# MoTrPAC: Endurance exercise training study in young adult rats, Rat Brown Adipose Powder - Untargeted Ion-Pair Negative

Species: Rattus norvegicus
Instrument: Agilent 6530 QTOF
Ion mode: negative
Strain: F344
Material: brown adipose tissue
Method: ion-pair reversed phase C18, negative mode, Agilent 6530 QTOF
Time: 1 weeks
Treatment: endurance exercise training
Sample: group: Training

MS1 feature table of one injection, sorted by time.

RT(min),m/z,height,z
6.72,477.014,2.3e3,-
6.72,316.957,2.3e3,-
6.72,923.013,2.2e3,-
6.72,729.017,2.2e3,-
6.72,486.957,2.2e3,-
6.72,1005.014,2.2e3,-
6.74,386.984,9.6e3,1
6.74,268.978,8.5e3,-
6.74,885.061,8.4e3,1
6.74,1079.056,6.6e3,1
6.74,916.998,5.2e3,-
6.74,1007.008,4.9e3,1
6.74,641.000,4.9e3,1
6.74,813.012,4.1e3,1
6.74,1013.023,4.1e3,-
6.74,834.995,3.9e3,-
6.74,723.008,3.7e3,-
6.74,672.941,2.6e3,-
6.74,1167.070,2.5e3,-
6.74,458.962,2.4e3,-
6.74,910.986,2.2e3,-
6.76,1179.019,8.3e3,1
6.76,985.023,7.0e3,-
6.76,328.996,6.7e3,-
6.76,1185.034,6.6e3,1
6.76,250.973,5.3e3,-
6.76,914.979,5.2e3,-
6.76,1163.051,4.4e3,-
6.76,1016.969,4.2e3,1
6.76,1110.991,3.7e3,1
6.76,178.885,3.1e3,-
6.76,1104.986,2.9e3,-
6.76,1196.992,2.8e3,1
6.76,1157.035,2.7e3,-
6.76,1024.977,2.6e3,-
6.76,470.998,2.0e3,-
6.76,830.984,2.0e3,-
6.76,560.078,2.0e3,-
6.77,398.940,1.0e4,1
6.77,1097.019,1.0e4,1
6.77,253.010,9.6e3,-
6.77,634.992,9.5e3,-
6.77,570.954,8.8e3,1
6.77,918.993,8.3e3,1
6.77,286.947,8.0e3,-
6.77,1069.021,7.9e3,1
6.77,742.966,6.8e3,1
6.77,1075.037,6.5e3,-
6.77,1112.987,6.4e3,1
6.77,828.988,6.4e3,-
6.77,925.008,6.3e3,1
6.77,1108.978,4.5e3,-
6.77,468.900,3.8e3,1
6.77,650.958,3.6e3,-
6.77,288.942,3.4e3,-
6.77,764.949,3.1e3,-
6.77,936.964,3.0e3,-
6.77,467.902,2.9e3,-
6.77,1194.996,2.7e3,-
6.77,1188.984,2.6e3,-
6.77,1130.955,2.5e3,-
6.77,603.048,2.4e3,-
6.77,1034.943,2.2e3,-
6.77,666.057,2.2e3,-
6.77,472.903,2.1e3,-
6.77,466.903,2.1e3,-
6.77,517.037,2.0e3,-
6.79,746.978,7.7e3,1
6.79,380.976,5.1e3,-
6.79,656.973,4.9e3,-
6.79,574.965,4.2e3,-
6.79,1022.983,3.7e3,-
6.79,752.995,3.5e3,-
6.79,822.972,3.3e3,-
6.79,592.935,3.1e3,-
6.79,844.956,2.7e3,-
6.79,668.931,2.6e3,-
6.79,1038.945,2.5e3,-
6.79,363.032,2.3e3,-
6.79,570.282,2.1e3,-
6.79,1118.998,2.1e3,-
6.79,636.931,2.0e3,-
6.81,502.988,5.5e3,-
6.81,484.959,4.9e3,-
6.81,940.976,3.6e3,1
6.81,850.969,2.5e3,-
6.81,1134.967,2.2e3,-
6.81,408.968,2.0e3,-
6.82,491.031,8.8e3,-
6.82,373.024,7.7e3,-
6.82,506.998,5.7e3,-
6.82,332.970,4.3e3,-
6.82,524.970,3.8e3,-
6.82,679.011,3.0e3,-
6.82,385.051,2.8e3,-
6.82,504.986,2.8e3,-
6.82,513.014,2.7e3,-
6.82,401.024,2.7e3,-
6.82,313.043,2.5e3,-
6.82,580.981,2.3e3,-
6.82,946.988,2.0e3,-
6.84,417.049,8.0e3,-
6.84,423.065,7.0e3,-
6.84,395.006,6.1e3,-
6.84,379.039,5.8e3,-
6.84,435.021,5.5e3,-
6.84,261.030,4.7e3,-
6.84,611.046,3.7e3,-
6.84,352.956,3.4e3,-
6.84,445.050,3.3e3,-
6.84,318.077,2.1e3,-
6.86,388.002,7.5e3,-
6.86,536.006,2.0e3,-
6.87,454.015,7.3e3,-
6.89,567.018,5.3e3,-
6.89,895.028,5.1e3,-
6.89,159.982,5.0e3,-
6.89,1130.022,4.7e3,1
6.89,665.967,4.1e3,-
6.89,1169.972,3.9e3,-
6.89,738.926,3.6e3,1
6.89,994.980,3.5e3,-
6.89,177.005,3.4e3,-
6.89,1114.058,3.3e3,-
6.89,980.865,3.3e3,-
6.89,431.021,2.1e3,-
6.89,691.954,2.1e3,-
6.91,361.938,1.0e4,-
6.91,476.000,9.9e3,-
6.91,997.985,9.5e3,1
6.91,981.018,9.2e3,1
6.91,143.023,9.0e3,-
6.91,1037.029,8.9e3,1
6.91,942.074,8.8e3,1
6.91,288.020,8.2e3,-
6.91,128.015,5.7e3,-
6.91,132.902,4.2e3,-
6.91,409.919,4.2e3,-
6.91,936.048,3.9e3,1
6.91,1138.036,3.9e3,-
6.91,734.942,3.8e3,-
6.91,904.986,3.5e3,1
6.91,1056.000,3.0e3,1
6.91,1171.095,2.9e3,1
6.91,178.815,2.9e3,-
6.91,692.947,2.8e3,-
6.91,736.934,2.6e3,-
6.91,210.054,2.6e3,-
6.91,180.813,2.6e3,-
6.91,443.850,2.3e3,-
6.91,737.924,2.2e3,-
6.91,346.240,2.2e3,-
6.91,179.017,2.1e3,-
6.92,1062.013,9.2e3,1
6.92,754.979,9.2e3,1
6.92,986.031,7.6e3,1
6.92,748.965,7.5e3,1
6.92,254.038,6.5e3,-
6.92,629.013,5.6e3,-
6.92,1077.980,4.9e3,-
6.92,498.023,4.9e3,-
6.92,190.989,4.3e3,-
6.92,228.063,4.1e3,-
6.92,802.037,3.7e3,-
6.92,1040.032,3.5e3,1
6.92,1019.964,3.2e3,-
6.92,1095.949,2.5e3,1
6.92,358.932,2.5e3,-
6.92,805.013,2.0e3,-
6.92,1175.974,2.0e3,-
6.94,729.996,1.0e4,1
6.94,338.012,6.9e3,-
6.94,1059.009,5.9e3,1
6.94,690.951,5.5e3,-
6.94,1099.957,3.7e3,1
6.94,508.019,2.8e3,-
6.94,751.971,2.6e3,-
6.94,1117.927,2.6e3,-
6.94,1084.999,2.1e3,-
6.94,324.035,2.0e3,-
6.99,413.036,4.2e3,-
6.99,110.986,3.7e3,-
6.99,310.102,2.6e3,-
6.99,304.981,2.3e3,-
7.01,78.960,6.5e3,-
7.01,290.960,4.1e3,-
7.01,611.145,3.0e3,-
7.01,160.061,2.5e3,-
7.01,308.930,2.3e3,-
7.01,454.962,2.1e3,-
7.02,350.978,5.5e3,-
7.02,259.022,4.2e3,-
7.02,368.153,3.1e3,-
7.02,268.976,2.3e3,-
7.02,390.932,2.1e3,-
7.04,423.026,7.0e3,-
7.04,432.979,3.6e3,-
7.04,372.962,3.3e3,-
7.04,400.976,3.0e3,-
7.04,434.951,2.8e3,-
